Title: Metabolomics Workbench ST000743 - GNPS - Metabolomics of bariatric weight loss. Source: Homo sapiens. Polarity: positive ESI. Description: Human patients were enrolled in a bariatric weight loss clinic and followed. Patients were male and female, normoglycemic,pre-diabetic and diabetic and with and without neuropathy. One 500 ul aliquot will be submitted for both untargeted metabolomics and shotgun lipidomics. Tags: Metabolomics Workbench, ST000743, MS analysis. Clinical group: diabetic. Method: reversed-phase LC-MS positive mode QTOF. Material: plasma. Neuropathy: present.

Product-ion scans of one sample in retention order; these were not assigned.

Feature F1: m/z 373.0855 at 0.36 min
150.0495 | 1000
355.1002 | 653
150.0862 | 420
355.0650 | 240
132.0766 | 145
135.0637 | 96
151.0942 | 78
134.0554 | 78
249.0250 | 46
136.0716 | 45

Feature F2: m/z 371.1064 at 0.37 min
371.1063 | 1000
148.0749 | 245
114.8924 | 194
112.8953 | 143
272.8232 | 116
207.0135 | 56
254.8518 | 47
206.9796 | 44
252.8597 | 36
270.8273 | 36

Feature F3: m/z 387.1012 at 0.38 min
112.8956 | 1000
114.8922 | 618
270.8300 | 337
268.8313 | 266
288.8011 | 249
304.9455 | 248
206.9823 | 186
254.8556 | 180
304.7394 | 139
246.7876 | 137

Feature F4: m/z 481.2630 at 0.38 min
136.9399 | 1000
316.9208 | 885
300.9461 | 799
218.9430 | 785
234.9164 | 221
382.9482 | 193
398.9240 | 122
284.9731 | 84
202.9687 | 79
317.1122 | 25

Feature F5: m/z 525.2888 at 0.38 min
278.8985 | 1000
442.9080 | 702
114.8936 | 480
262.9262 | 359
360.9594 | 308
426.9337 | 267
360.9033 | 220
284.9758 | 207
112.8953 | 193
300.9482 | 170

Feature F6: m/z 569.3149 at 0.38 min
569.3065 | 1000
292.8737 | 95
112.8962 | 74
389.0911 | 55
290.9830 | 53
136.9397 | 51
470.9200 | 48
471.0026 | 48
114.8933 | 46
405.0154 | 36

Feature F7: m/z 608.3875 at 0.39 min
608.3823 | 1000
292.8745 | 566
294.8753 | 494
112.8961 | 385
510.2631 | 380
270.8268 | 360
272.8270 | 334
136.9418 | 317
526.2220 | 292
114.8938 | 275

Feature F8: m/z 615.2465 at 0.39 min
615.2493 | 1000
597.2286 | 310
516.8618 | 220
294.8767 | 115
292.8765 | 99
112.8952 | 93
416.8999 | 92
315.1353 | 86
136.9398 | 78
316.9197 | 75

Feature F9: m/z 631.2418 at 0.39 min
631.2336 | 1000
292.8756 | 946
466.9555 | 887
532.8143 | 855
302.9438 | 690
294.8742 | 650
270.8305 | 560
112.8949 | 528
136.9387 | 488
300.9464 | 434

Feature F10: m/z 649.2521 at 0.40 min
649.2563 | 1000
294.8750 | 331
292.8742 | 271
136.9398 | 255
316.9187 | 226
112.8959 | 203
218.9415 | 189
299.1414 | 185
452.8132 | 182
550.7947 | 174

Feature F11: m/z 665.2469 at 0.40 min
665.2568 | 1000
292.8777 | 461
316.9211 | 356
136.9406 | 321
302.9430 | 308
566.7625 | 271
566.9299 | 256
482.9233 | 246
234.9177 | 226
218.9406 | 220

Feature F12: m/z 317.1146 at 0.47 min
136.9406 | 1000
317.1162 | 983
218.9438 | 546
234.9165 | 258
299.1390 | 56
196.9537 | 10
256.9822 | 10
